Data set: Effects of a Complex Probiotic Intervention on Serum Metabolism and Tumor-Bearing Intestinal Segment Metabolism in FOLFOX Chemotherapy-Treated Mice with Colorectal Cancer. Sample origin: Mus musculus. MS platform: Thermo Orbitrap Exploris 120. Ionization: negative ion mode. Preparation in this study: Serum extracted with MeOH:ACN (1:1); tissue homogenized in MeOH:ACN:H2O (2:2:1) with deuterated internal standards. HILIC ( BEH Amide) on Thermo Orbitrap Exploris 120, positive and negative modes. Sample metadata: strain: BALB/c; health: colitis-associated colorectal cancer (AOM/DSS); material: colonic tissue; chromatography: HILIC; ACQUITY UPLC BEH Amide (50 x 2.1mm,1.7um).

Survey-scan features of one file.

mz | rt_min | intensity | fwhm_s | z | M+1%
193.001 | 1.84 | 8.9e5 | 17 | - | -
985.659 | 1.84 | 8.7e5 | 3 | 1 | 52
130.014 | 1.84 | 7.7e5 | 18 | - | -
832.507 | 1.84 | 7.1e5 | 5 | - | -
666.316 | 1.84 | 6.5e5 | 3 | - | -
562.386 | 1.84 | 5.2e5 | 4 | - | -
367.098 | 1.84 | 5.0e5 | 12 | - | -
90.059 | 1.84 | 4.3e5 | 3 | - | -
986.558 | 1.84 | 3.4e5 | 3 | - | -
781.500 | 1.84 | 3.3e5 | 4 | - | -
224.032 | 1.84 | 2.7e5 | 17 | - | -
224.067 | 1.85 | 1.2e6 | 7 | - | -
321.049 | 1.85 | 1.1e6 | 5 | - | -
806.495 | 1.85 | 6.7e5 | 4 | - | -
610.297 | 1.85 | 6.6e5 | 3 | - | -
290.019 | 1.85 | 5.9e5 | 4 | - | -
777.573 | 1.85 | 5.2e5 | 5 | 1 | 59
962.560 | 1.85 | 5.1e5 | 4 | - | -
1011.563 | 1.85 | 5.1e5 | 3 | - | -
560.369 | 1.85 | 4.0e5 | 3 | - | -
250.038 | 1.85 | 3.6e5 | 7 | - | -
599.498 | 1.85 | 3.4e5 | 11 | - | -
255.046 | 1.85 | 3.2e5 | 8 | - | -
349.098 | 1.85 | 2.7e5 | 7 | - | -
294.031 | 1.85 | 2.2e5 | 3 | - | -
356.170 | 1.85 | 2.1e5 | 5 | - | -
328.235 | 1.85 | 1.9e5 | 33 | - | -
100.004 | 1.86 | 1.9e6 | 33 | - | -
558.331 | 1.86 | 1.7e6 | 4 | 1 | 29
236.041 | 1.86 | 1.6e6 | 4 | - | -
250.950 | 1.86 | 1.1e6 | 5 | - | -
586.299 | 1.86 | 1.1e6 | 3 | 1 | 30
957.627 | 1.86 | 1.1e6 | 6 | 1 | 41
325.041 | 1.86 | 9.3e5 | 3 | - | -
250.057 | 1.86 | 8.6e5 | 4 | - | -
196.001 | 1.86 | 7.7e5 | 11 | - | -
159.029 | 1.86 | 7.6e5 | 29 | - | -
782.497 | 1.86 | 7.2e5 | 4 | - | -
784.510 | 1.86 | 6.7e5 | 3 | - | -
698.387 | 1.86 | 3.8e5 | 3 | - | -
853.590 | 1.86 | 3.4e5 | 3 | - | -
119.034 | 1.86 | 3.2e5 | 7 | - | -
276.036 | 1.86 | 3.1e5 | 28 | - | -
548.370 | 1.86 | 2.5e5 | 3 | - | -
255.067 | 1.86 | 2.2e5 | 3 | - | -
332.036 | 1.86 | 2.2e5 | 5 | - | -
169.061 | 1.86 | 2.1e5 | 15 | - | -
306.014 | 1.86 | 2.1e5 | 3 | - | -
574.298 | 1.87 | 2.1e6 | 3 | 1 | 32
534.354 | 1.87 | 1.7e6 | 3 | 1 | 35
606.375 | 1.87 | 9.7e5 | 5 | 1 | 51
583.336 | 1.87 | 9.3e5 | 4 | - | -
414.125 | 1.87 | 9.1e5 | 5 | - | -
831.499 | 1.87 | 7.5e5 | 4 | - | -
686.388 | 1.87 | 7.4e5 | 3 | - | -
152.995 | 1.87 | 7.0e5 | 12 | - | -
362.049 | 1.87 | 6.9e5 | 5 | - | -
779.588 | 1.87 | 6.8e5 | 4 | - | -
660.371 | 1.87 | 5.9e5 | 3 | - | -
987.563 | 1.87 | 4.9e5 | 3 | - | -
74.932 | 1.87 | 4.8e5 | 3 | - | -
621.386 | 1.87 | 3.9e5 | 3 | - | -
330.023 | 1.87 | 3.3e5 | 4 | - | -
624.385 | 1.87 | 3.0e5 | 3 | - | -
241.046 | 1.87 | 2.7e5 | 86 | - | -
215.018 | 1.87 | 2.5e5 | 5 | - | -
268.030 | 1.87 | 2.3e5 | 32 | - | -
92.837 | 1.87 | 2.1e5 | 4 | - | -
99.020 | 1.87 | 2.1e5 | 24 | - | -
587.356 | 1.87 | 2.0e5 | 3 | - | -
323.072 | 1.87 | 1.9e5 | 9 | - | -
432.222 | 1.88 | 2.1e6 | 5 | 1 | 22
658.356 | 1.88 | 1.4e6 | 3 | - | -
508.339 | 1.88 | 1.2e6 | 3 | 1 | 23
560.283 | 1.88 | 1.1e6 | 3 | - | -
760.510 | 1.88 | 1.1e6 | 3 | - | -
158.082 | 1.88 | 8.5e5 | 3 | - | -
532.338 | 1.88 | 7.1e5 | 4 | - | -
521.259 | 1.88 | 6.4e5 | 4 | 1 | 32
656.339 | 1.88 | 4.7e5 | 4 | - | -
670.357 | 1.88 | 4.1e5 | 4 | - | -
72.993 | 1.88 | 3.9e5 | 42 | - | -
180.077 | 1.88 | 2.9e5 | 7 | - | -
405.203 | 1.88 | 2.9e5 | 5 | - | -
71.818 | 1.88 | 2.4e5 | 3 | - | -
714.416 | 1.88 | 2.4e5 | 3 | - | -
241.057 | 1.90 | 1.4e6 | 3 | - | -
704.362 | 1.90 | 9.6e5 | 5 | 1 | 35
494.323 | 1.90 | 8.6e5 | 4 | - | -
914.436 | 1.90 | 6.9e5 | 3 | 1 | 49
687.184 | 1.90 | 5.8e5 | 3 | - | -
441.088 | 1.90 | 4.4e5 | 5 | - | -
349.075 | 1.90 | 4.1e5 | 2 | - | -
566.344 | 1.90 | 3.6e5 | 3 | - | -
685.379 | 1.90 | 3.3e5 | 4 | - | -
730.376 | 1.90 | 2.7e5 | 4 | - | -
578.344 | 1.91 | 2.1e6 | 5 | 1 | 30
504.307 | 1.91 | 1.9e6 | 4 | 1 | 27
281.050 | 1.91 | 1.4e6 | 9 | - | -
280.066 | 1.91 | 1.0e6 | 8 | - | -
263.040 | 1.91 | 7.4e5 | 8 | - | -
303.049 | 1.91 | 7.2e5 | 12 | - | -
598.369 | 1.91 | 6.4e5 | 3 | - | -
235.108 | 1.91 | 6.3e5 | 3 | - | -
571.129 | 1.91 | 4.7e5 | 5 | - | -
774.401 | 1.91 | 3.9e5 | 3 | - | -
786.402 | 1.91 | 3.4e5 | 3 | - | -
252.072 | 1.91 | 1.9e5 | 11 | - | -
803.232 | 1.92 | 1.5e6 | 4 | 1 | 44
1079.685 | 1.92 | 1.3e6 | 2 | 1 | 53
1049.675 | 1.92 | 1.3e6 | 3 | 1 | 65
743.407 | 1.92 | 1.2e6 | 3 | 1 | 37
530.300 | 1.92 | 1.2e6 | 5 | 1 | 31
608.354 | 1.92 | 9.3e5 | 3 | - | -
825.398 | 1.92 | 8.8e5 | 5 | - | -
135.032 | 1.92 | 5.1e5 | 5 | - | -
84.712 | 1.92 | 4.7e5 | 3 | - | -
798.379 | 1.92 | 4.6e5 | 4 | - | -
492.308 | 1.92 | 4.3e5 | 5 | - | -
70.260 | 1.92 | 3.6e5 | 3 | - | -
671.353 | 1.92 | 2.9e5 | 5 | - | -
459.258 | 1.92 | 2.6e5 | 3 | - | -
644.340 | 1.92 | 2.5e5 | 5 | - | -
293.149 | 1.92 | 2.3e5 | 5 | - | -
973.622 | 1.93 | 1.9e6 | 3 | 1 | 52
179.055 | 1.93 | 1.8e6 | 5 | - | -
625.183 | 1.93 | 1.3e6 | 4 | 1 | 32
672.333 | 1.93 | 1.2e6 | 4 | 1 | 31
670.318 | 1.93 | 8.8e5 | 3 | 1 | 26
83.155 | 1.93 | 2.7e5 | 3 | - | -
390.169 | 1.93 | 2.6e5 | 4 | - | -
791.590 | 1.93 | 1.7e5 | 6 | - | -
959.605 | 1.94 | 1.5e6 | 3 | - | -
1016.466 | 1.94 | 1.3e6 | 4 | 1 | 52
961.621 | 1.94 | 1.2e6 | 3 | 1 | 46
265.118 | 1.94 | 1.2e6 | 3 | - | -
774.440 | 1.94 | 1.1e6 | 3 | 1 | 50
1014.451 | 1.94 | 7.2e5 | 3 | 1 | 65
760.388 | 1.94 | 6.9e5 | 4 | 1 | 47
741.391 | 1.94 | 5.8e5 | 3 | - | -
189.055 | 1.94 | 5.3e5 | 5 | - | -
221.011 | 1.94 | 4.4e5 | 5 | - | -
987.677 | 1.94 | 4.4e5 | 3 | - | -
543.303 | 1.94 | 4.1e5 | 5 | - | -
115.021 | 1.94 | 3.9e5 | 7 | - | -
186.113 | 1.95 | 2.1e6 | 6 | 1 | 11
570.339 | 1.95 | 1.8e6 | 3 | 1 | 22
273.127 | 1.95 | 1.7e6 | 3 | - | -
564.364 | 1.95 | 8.5e5 | 3 | 1 | 26
598.147 | 1.95 | 7.8e5 | 11 | 1 | 29
947.606 | 1.95 | 6.9e5 | 3 | 1 | 50
744.356 | 1.95 | 5.1e5 | 3 | - | -
492.344 | 1.95 | 5.1e5 | 3 | - | -
395.059 | 1.95 | 5.1e5 | 9 | - | -
336.122 | 1.95 | 3.6e5 | 3 | - | -
557.134 | 1.95 | 2.8e5 | 12 | - | -
453.165 | 1.95 | 2.8e5 | 3 | - | -
389.289 | 1.95 | 2.1e5 | 41 | - | -
931.574 | 1.96 | 1.1e6 | 3 | - | -
217.011 | 1.96 | 9.1e5 | 6 | - | -
988.435 | 1.96 | 7.7e5 | 3 | 1 | 48
734.371 | 1.96 | 7.2e5 | 4 | - | -
715.376 | 1.96 | 6.2e5 | 3 | - | -
282.082 | 1.96 | 4.9e5 | 9 | - | -
291.056 | 1.96 | 4.2e5 | 5 | - | -
490.329 | 1.96 | 3.6e5 | 3 | - | -
438.124 | 1.96 | 3.0e5 | 4 | - | -
261.045 | 1.96 | 2.4e5 | 9 | - | -
618.326 | 1.96 | 2.0e5 | 3 | - | -
307.033 | 1.96 | 1.8e5 | 4 | - | -
248.972 | 1.96 | 1.7e5 | 50 | - | -
145.050 | 1.97 | 2.0e6 | 4 | - | -
905.559 | 1.97 | 2.0e6 | 3 | - | -
556.323 | 1.97 | 1.6e6 | 3 | - | -
748.425 | 1.97 | 1.2e6 | 3 | 1 | 38
241.092 | 1.97 | 1.1e6 | 4 | - | -
543.340 | 1.97 | 1.1e6 | 3 | 1 | 26
933.636 | 1.97 | 9.8e5 | 2 | 1 | 55
644.302 | 1.97 | 8.6e5 | 3 | - | -
515.271 | 1.97 | 5.9e5 | 3 | - | -
564.290 | 1.97 | 5.9e5 | 3 | - | -
632.376 | 1.97 | 3.8e5 | 3 | - | -
516.321 | 1.97 | 3.5e5 | 3 | - | -
187.001 | 1.97 | 3.4e5 | 10 | - | -
529.287 | 1.97 | 3.2e5 | 3 | - | -
811.420 | 1.97 | 2.5e5 | 3 | - | -
290.060 | 1.97 | 1.6e5 | 9 | - | -
236.104 | 1.97 | 1.5e5 | 5 | - | -
538.349 | 1.98 | 2.0e6 | 4 | 1 | 38
732.392 | 1.98 | 1.8e6 | 3 | 1 | 45
917.596 | 1.98 | 1.3e6 | 3 | 1 | 43
122.024 | 1.98 | 1.1e6 | 3 | - | -
171.027 | 1.98 | 1.0e6 | 10 | - | -
718.341 | 1.98 | 9.0e5 | 3 | 1 | 34
616.346 | 1.98 | 8.4e5 | 3 | - | -
275.057 | 1.98 | 3.8e5 | 15 | - | -
211.081 | 1.98 | 3.5e5 | 4 | - | -
915.581 | 1.98 | 3.4e5 | 3 | - | -
602.293 | 1.98 | 3.2e5 | 3 | - | -
146.060 | 1.98 | 2.7e5 | 5 | - | -
